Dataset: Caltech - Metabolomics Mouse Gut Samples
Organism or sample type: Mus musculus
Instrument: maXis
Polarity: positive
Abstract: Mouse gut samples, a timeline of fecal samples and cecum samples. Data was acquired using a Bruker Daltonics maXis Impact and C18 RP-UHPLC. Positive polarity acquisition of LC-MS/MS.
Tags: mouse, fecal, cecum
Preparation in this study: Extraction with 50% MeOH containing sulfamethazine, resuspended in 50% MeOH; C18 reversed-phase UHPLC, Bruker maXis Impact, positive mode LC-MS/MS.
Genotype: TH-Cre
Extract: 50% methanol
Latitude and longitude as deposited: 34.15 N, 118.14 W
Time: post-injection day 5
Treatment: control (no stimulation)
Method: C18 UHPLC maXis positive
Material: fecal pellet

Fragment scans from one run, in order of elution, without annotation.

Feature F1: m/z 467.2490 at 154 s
191.1189[60] 252.1695[127] 296.1584[71] 318.2184[192] 319.2206[63] 362.2082[261] 363.2094[79] 423.2555[70] 425.2419[96] 467.2514[1000]

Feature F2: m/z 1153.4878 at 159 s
100.0735[97] 140.0694[79] 190.1070[1000] 218.0647[497] 286.0924[82] 304.1055[104] 328.1015[118] 346.1114[247] 364.1211[154] 1153.4811[237]

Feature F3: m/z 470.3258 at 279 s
147.1185[104] 149.1313[69] 159.1154[80] 161.1328[68] 163.1493[47] 173.1335[50] 187.1485[115] 189.1613[83] 452.3180[153] 470.3271[1000]

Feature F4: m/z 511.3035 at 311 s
159.1162[91] 187.1482[75] 509.2940[96] 511.3046[1000]

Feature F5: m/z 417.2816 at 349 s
107.0870[14] 119.0840[115] 120.0902[15] 135.0800[13] 417.2820[1000]

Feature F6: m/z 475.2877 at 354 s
417.2811[192] 475.2867[1000]

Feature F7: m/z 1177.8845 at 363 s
339.2670[65] 357.2786[1000] 358.2820[274] 359.2838[36] 375.2878[179] 376.2943[57] 785.5909[104] 786.5978[57]

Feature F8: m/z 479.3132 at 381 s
351.1292[25] 479.3132[1000]

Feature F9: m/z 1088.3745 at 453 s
467.2766[55] 467.3482[829] 468.3554[300] 469.3554[80] 644.0130[1000] 645.0253[188]

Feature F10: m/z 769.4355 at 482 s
295.1516[109] 497.2729[54] 585.2841[46] 681.3671[47] 769.4362[1000]

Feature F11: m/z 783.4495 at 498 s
125.0984[34] 511.3037[49] 681.3847[34] 783.4501[1000]

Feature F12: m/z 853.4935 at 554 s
295.1526[22] 383.1671[16] 397.1812[19] 479.2621[23] 567.3129[18] 581.3329[34] 669.3429[12] 751.4332[25] 765.4368[29] 853.4941[1000]

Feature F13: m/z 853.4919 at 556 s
567.3176[31] 581.3308[74] 582.3408[35] 765.4350[61] 853.4951[1000]

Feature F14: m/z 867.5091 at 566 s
309.1732[29] 397.1816[18] 493.2756[36] 581.3260[38] 582.3367[22] 595.3440[31] 669.3458[36] 765.4368[22] 867.5106[1000]

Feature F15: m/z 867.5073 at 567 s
581.3406[57] 596.3649[33] 765.4587[44] 780.4613[51] 867.5092[1000]

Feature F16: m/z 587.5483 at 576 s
558.0151[34] 587.5487[1000]

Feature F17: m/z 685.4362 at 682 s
519.2635[13] 685.4373[1000]

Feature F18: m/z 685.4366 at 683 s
559.5182[7] 685.4373[1000]

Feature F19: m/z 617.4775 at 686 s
290.9385[59] 353.9633[48] 393.9681[77] 455.9842[52] 477.9862[73] 540.0035[195] 558.0179[62] 559.5190[1000] 560.5228[360] 561.5194[80]

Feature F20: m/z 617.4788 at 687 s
413.9854[62] 455.9919[77] 475.9951[79] 477.9839[88] 540.0100[263] 558.0200[100] 559.5193[1000] 560.5203[343] 561.5305[128] 615.5854[80]

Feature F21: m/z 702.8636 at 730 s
90.9746[65] 158.9640[175] 226.9505[1000] 227.9574[34] 228.9593[56] 294.9389[52] 362.9288[210] 430.9156[48]
